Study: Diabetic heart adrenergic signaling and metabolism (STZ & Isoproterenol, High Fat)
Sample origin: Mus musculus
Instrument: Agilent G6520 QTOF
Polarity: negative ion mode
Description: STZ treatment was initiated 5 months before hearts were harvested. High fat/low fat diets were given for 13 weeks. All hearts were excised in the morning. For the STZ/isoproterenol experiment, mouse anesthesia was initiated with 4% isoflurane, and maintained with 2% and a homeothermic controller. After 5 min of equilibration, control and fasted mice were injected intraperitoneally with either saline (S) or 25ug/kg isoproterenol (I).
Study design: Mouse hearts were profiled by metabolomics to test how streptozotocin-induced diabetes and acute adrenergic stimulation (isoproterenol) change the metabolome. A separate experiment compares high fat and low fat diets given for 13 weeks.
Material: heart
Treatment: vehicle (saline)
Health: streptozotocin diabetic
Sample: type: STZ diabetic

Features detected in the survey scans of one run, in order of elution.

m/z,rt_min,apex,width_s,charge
116.960,12.14,2.3e3,28,-
276.837,12.14,1.1e3,17,-
156.901,12.14,8.2e2,28,-
209.054,12.16,1.0e3,7,-
326.837,12.17,8.3e2,18,-
156.996,12.19,3.7e3,4,-
233.033,12.19,1.4e3,13,-
117.009,12.19,9.3e2,10,-
75.003,12.19,8.8e2,12,-
381.068,12.21,4.0e3,10,1
278.042,12.21,2.6e3,6,-
192.974,12.21,2.0e3,9,-
194.971,12.21,1.0e3,8,-
380.069,12.21,1.0e3,8,-
238.991,12.22,1.1e3,8,-
208.950,12.22,8.8e2,9,-
293.038,12.22,8.7e2,6,-
154.907,12.24,2.4e3,4,-
241.047,12.26,2.7e3,12,-
225.079,12.27,2.7e3,9,-
249.013,12.27,9.1e2,8,-
312.784,12.31,8.6e2,6,-
252.053,12.32,3.9e3,46,-
286.793,12.32,1.0e3,47,-
248.960,12.32,1.0e3,77,-
108.895,12.34,4.5e3,113,-
280.223,12.34,1.4e3,135,-
336.796,12.34,1.0e3,67,-
327.217,12.34,9.3e2,49,-
254.864,12.34,8.8e2,36,-
198.888,12.34,8.1e2,17,-
165.031,12.36,1.2e3,11,-
350.772,12.36,1.1e3,18,-
282.238,12.36,9.2e2,65,-
232.826,12.37,9.5e2,19,-
170.997,12.39,1.7e3,8,-
152.987,12.39,1.1e3,9,-
288.789,12.39,1.1e3,48,-
212.864,12.39,1.0e3,8,-
912.536,12.39,8.3e2,39,-
374.756,12.39,8.1e2,10,-
378.087,12.41,1.9e3,9,1
320.947,12.41,9.0e2,6,-
326.828,12.41,8.4e2,17,-
807.966,12.42,1.5e3,11,-
216.086,12.44,1.0e3,30,-
230.901,12.44,8.7e2,6,-
192.946,12.44,8.6e2,15,-
959.448,12.47,1.3e3,75,-
345.072,12.47,9.9e2,32,-
289.048,12.47,8.7e2,12,-
421.207,12.47,8.4e2,59,-
176.035,12.49,9.4e2,105,-
818.536,12.49,8.8e2,11,-
249.020,12.49,8.6e2,14,-
132.931,12.51,2.8e3,110,-
203.962,12.51,2.1e3,8,-
417.927,12.51,8.6e2,6,-
324.000,12.52,3.8e3,10,-
187.989,12.52,1.6e3,12,-
215.021,12.52,9.6e2,39,-
359.976,12.54,4.0e3,11,1
233.972,12.54,2.5e3,9,-
308.028,12.54,2.5e3,11,-
344.003,12.54,2.0e3,10,-
384.020,12.54,1.5e3,11,-
487.258,12.54,1.3e3,15,-
325.011,12.54,1.3e3,15,-
280.830,12.54,9.8e2,58,-
419.920,12.54,9.1e2,11,-
489.256,12.56,1.2e3,21,-
503.255,12.56,8.7e2,23,-
154.908,12.57,4.3e3,16,-
529.268,12.57,1.1e3,86,1
470.237,12.57,1.1e3,52,-
515.260,12.57,9.5e2,84,-
116.957,12.59,2.1e3,90,-
307.052,12.61,1.6e3,10,-
342.810,12.61,1.5e3,86,-
219.019,12.61,1.2e3,20,-
180.942,12.62,1.3e3,87,-
270.830,12.62,9.7e2,9,-
960.449,12.62,8.8e2,114,-
165.031,12.64,3.4e3,11,-
212.863,12.64,1.4e3,64,-
360.782,12.64,9.7e2,16,-
287.041,12.67,2.1e3,10,-
196.912,12.67,1.2e3,33,-
110.892,12.69,3.6e3,113,-
225.087,12.69,2.6e3,25,-
350.771,12.69,1.5e3,73,-
138.933,12.70,4.1e3,122,-
790.517,12.70,1.1e3,16,-
230.901,12.70,1.1e3,29,-
192.948,12.70,9.8e2,31,-
280.827,12.70,9.7e2,16,-
111.012,12.72,1.7e3,12,-
302.767,12.72,1.0e3,64,-
490.675,12.72,8.7e2,17,-
443.113,12.74,1.7e3,73,-
370.737,12.74,1.3e3,40,-
174.046,12.74,8.8e2,36,-
374.759,12.75,1.5e3,28,-
260.867,12.75,1.4e3,118,-
354.764,12.75,8.7e2,40,-
441.114,12.79,3.5e3,118,-
352.768,12.79,2.1e3,41,-
188.893,12.79,1.7e3,66,-
416.743,12.79,1.1e3,60,-
503.247,12.79,9.3e2,9,-
426.704,12.79,8.2e2,7,-
862.431,12.80,1.0e3,14,-
501.248,12.80,8.2e2,20,-
310.781,12.82,2.9e3,70,-
296.805,12.82,1.9e3,98,-
145.052,12.82,1.4e3,64,-
112.889,12.82,1.1e3,42,-
489.251,12.82,9.8e2,14,-
294.807,12.84,4.0e3,93,-
308.084,12.84,3.0e3,10,1
156.904,12.84,1.6e3,51,-
248.960,12.84,1.1e3,17,-
136.927,12.84,9.0e2,66,-
278.837,12.87,2.0e3,7,-
442.117,12.87,1.4e3,102,-
270.835,12.87,1.2e3,63,-
214.860,12.87,9.7e2,64,-
192.945,12.87,9.6e2,7,-
384.711,12.87,8.8e2,49,-
114.918,12.89,1.5e3,104,-
292.814,12.90,2.6e3,79,-
405.139,12.90,1.2e3,77,-
961.442,12.90,9.8e2,95,-
172.994,12.90,9.6e2,14,-
327.217,12.90,9.3e2,6,-
432.717,12.92,1.7e3,63,-
304.764,12.92,1.4e3,44,-
286.795,12.92,9.5e2,12,-
426.698,12.92,8.5e2,71,-
370.740,12.94,1.2e3,7,-
434.719,12.94,9.8e2,19,-
490.676,12.94,9.1e2,23,-
252.879,12.94,8.1e2,41,-
358.784,12.95,2.4e3,85,-
487.262,12.95,1.3e3,29,-
923.474,12.97,8.9e2,115,-
114.972,12.99,1.6e3,92,-
366.744,12.99,1.3e3,74,-
414.747,12.99,1.1e3,47,-
156.981,13.00,3.6e3,78,-
290.074,13.00,3.1e3,10,-
278.834,13.00,2.2e3,122,-
374.758,13.00,1.8e3,46,-
288.790,13.00,9.1e2,15,-
450.690,13.00,8.1e2,22,-
368.739,13.02,2.0e3,85,-
790.510,13.02,1.2e3,8,-
232.828,13.02,8.4e2,53,-
238.848,13.04,3.0e3,81,-
222.875,13.04,1.8e3,94,-
276.840,13.07,3.0e3,92,-
228.836,13.09,1.6e3,92,-
414.752,13.09,9.0e2,7,-
72.965,13.10,1.4e3,94,-
212.864,13.10,1.2e3,51,-
370.737,13.10,1.2e3,10,-
959.948,13.10,9.2e2,9,-
312.779,13.12,2.0e3,44,-
862.440,13.12,1.1e3,105,-
336.797,13.12,1.0e3,37,-
94.974,13.12,9.6e2,73,-
508.646,13.12,8.1e2,12,-
196.911,13.14,1.2e3,23,-
360.784,13.14,1.0e3,15,-
192.945,13.15,1.0e3,26,-
60.989,13.17,2.2e3,96,-
443.116,13.17,1.5e3,9,-
487.264,13.19,1.3e3,25,-
461.259,13.20,9.1e2,5,-
307.101,13.22,1.2e3,11,-
327.216,13.22,1.1e3,47,-
280.829,13.22,8.2e2,16,-
248.962,13.24,1.0e3,24,-
241.081,13.24,1.0e3,28,-
489.255,13.24,9.8e2,27,-
370.742,13.25,8.5e2,12,-
286.795,13.25,8.5e2,6,-
117.012,13.27,2.0e3,12,-
260.102,13.27,1.8e3,10,-
282.237,13.27,1.0e3,26,-
461.253,13.27,9.4e2,11,-
959.436,13.27,8.8e2,10,-
230.898,13.28,1.0e3,38,-
256.221,13.28,8.1e2,15,-
116.028,13.30,2.7e3,9,-
362.037,13.30,1.8e3,6,-
398.010,13.30,1.4e3,12,-
272.041,13.30,9.3e2,8,-
247.030,13.32,1.3e3,62,-
790.501,13.32,8.2e2,11,-
